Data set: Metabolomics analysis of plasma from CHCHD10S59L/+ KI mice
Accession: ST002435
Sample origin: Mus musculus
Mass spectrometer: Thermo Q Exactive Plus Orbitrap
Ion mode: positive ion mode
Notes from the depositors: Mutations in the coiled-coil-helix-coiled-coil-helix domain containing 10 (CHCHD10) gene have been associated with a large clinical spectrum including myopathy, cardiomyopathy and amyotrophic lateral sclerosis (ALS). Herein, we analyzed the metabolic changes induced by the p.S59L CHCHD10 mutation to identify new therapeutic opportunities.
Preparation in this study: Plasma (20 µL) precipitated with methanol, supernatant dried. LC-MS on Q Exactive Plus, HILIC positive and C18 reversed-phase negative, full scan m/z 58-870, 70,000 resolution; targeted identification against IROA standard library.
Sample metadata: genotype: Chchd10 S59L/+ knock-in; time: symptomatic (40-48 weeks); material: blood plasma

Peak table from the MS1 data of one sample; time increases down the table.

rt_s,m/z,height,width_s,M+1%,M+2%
911,112.076,5.1e5,3,-,-
911,72.082,6.9e5,4,-,-
911,102.055,6.7e5,3,-,-
912,132.066,8.5e5,5,-,-
912,72.082,7.2e5,8,-,-
913,112.076,6.4e5,12,-,-
913,61.041,5.2e5,1,-,-
914,74.061,5.7e5,3,-,-
915,61.041,5.7e5,5,-,-
916,74.061,5.5e5,4,-,-
917,177.113,5.4e5,2,-,-
917,304.162,4.9e5,5,16,-
917,83.061,1.2e6,1,-,-
917,132.066,4.9e5,3,-,-
918,698.171,8.3e5,6,31,-
918,178.085,7.9e5,9,-,-
918,199.069,5.3e5,7,-,-
918,159.077,2.4e6,8,8,-
919,131.082,2.0e6,9,-,-
919,119.090,4.7e5,19,-,-
919,582.160,4.2e5,6,27,-
920,74.061,5.9e5,1,-,-
920,61.041,5.8e5,4,-,-
921,522.090,6.0e5,17,-,-
921,72.082,5.2e5,2,-,-
921,406.079,5.4e5,9,-,-
923,276.005,1.2e6,17,-,-
923,72.082,5.2e5,6,-,-
924,74.097,7.3e5,16,-,-
924,74.061,5.4e5,10,-,-
924,61.041,5.4e5,4,-,-
926,321.063,3.7e5,17,-,-
926,61.041,5.9e5,2,-,-
927,124.087,6.2e5,2,-,-
928,132.066,5.4e5,9,-,-
928,60.045,5.5e5,65,-,-
929,112.076,5.5e5,5,-,-
929,72.082,4.1e5,5,-,-
929,61.041,5.3e5,1,-,-
929,147.085,3.6e5,52,-,-
931,74.061,5.3e5,2,-,-
932,132.066,6.2e5,4,-,-
933,112.076,5.6e5,15,-,-
934,100.076,3.9e5,15,-,-
935,86.061,5.7e5,24,7,-
935,132.066,6.3e5,5,-,-
936,74.061,5.3e5,7,-,-
937,61.041,5.7e5,2,-,-
937,61.041,5.3e5,1,-,-
938,114.092,5.3e5,18,-,-
939,132.066,6.2e5,2,-,-
939,404.176,6.1e5,5,21,-
939,120.102,3.8e5,85,-,-
940,256.095,6.5e5,9,11,-
940,132.066,5.5e5,1,9,-
941,61.041,5.3e5,3,-,-
941,396.264,5.9e5,4,42,-
942,132.066,5.9e5,2,-,-
942,114.092,5.2e5,14,-,-
943,72.082,8.2e5,20,6,-
944,302.726,4.3e5,5,35,-
944,132.066,5.6e5,2,-,-
944,61.041,5.1e5,3,-,-
944,120.102,3.7e5,11,-,-
946,61.041,5.8e5,2,-,-
947,132.066,5.8e5,2,-,-
948,132.066,6.0e5,3,-,-
949,112.076,5.2e5,4,-,-
949,61.041,5.4e5,3,-,-
949,407.754,4.2e5,6,-,-
950,74.061,5.6e5,12,-,-
952,61.041,5.4e5,1,-,-
953,132.066,6.2e5,2,-,-
953,112.076,5.4e5,6,-,-
954,86.061,6.0e5,56,-,-
956,74.061,5.7e5,10,-,-
956,112.076,5.4e5,3,-,-
956,72.082,4.6e5,5,-,-
957,132.066,5.8e5,5,-,-
957,227.114,5.7e5,4,12,-
958,114.092,5.4e5,4,-,-
958,61.041,5.5e5,12,-,-
960,120.102,3.8e5,12,-,-
960,132.066,5.3e5,4,-,-
960,72.082,3.8e5,1,-,-
961,347.018,6.3e5,125,-,-
962,72.082,3.8e5,2,-,-
963,74.061,4.4e5,3,-,-
964,112.076,5.4e5,10,-,-
964,100.076,3.7e5,16,-,-
964,188.176,9.8e5,5,10,-
965,72.082,3.7e5,7,-,-
965,61.041,5.4e5,3,-,-
966,74.061,5.3e5,2,-,-
969,102.056,5.7e5,3,-,-
970,74.061,5.2e5,4,-,-
970,132.066,5.5e5,5,-,-
971,112.076,5.3e5,5,-,-
972,61.041,5.3e5,6,-,-
972,74.061,5.4e5,14,-,-
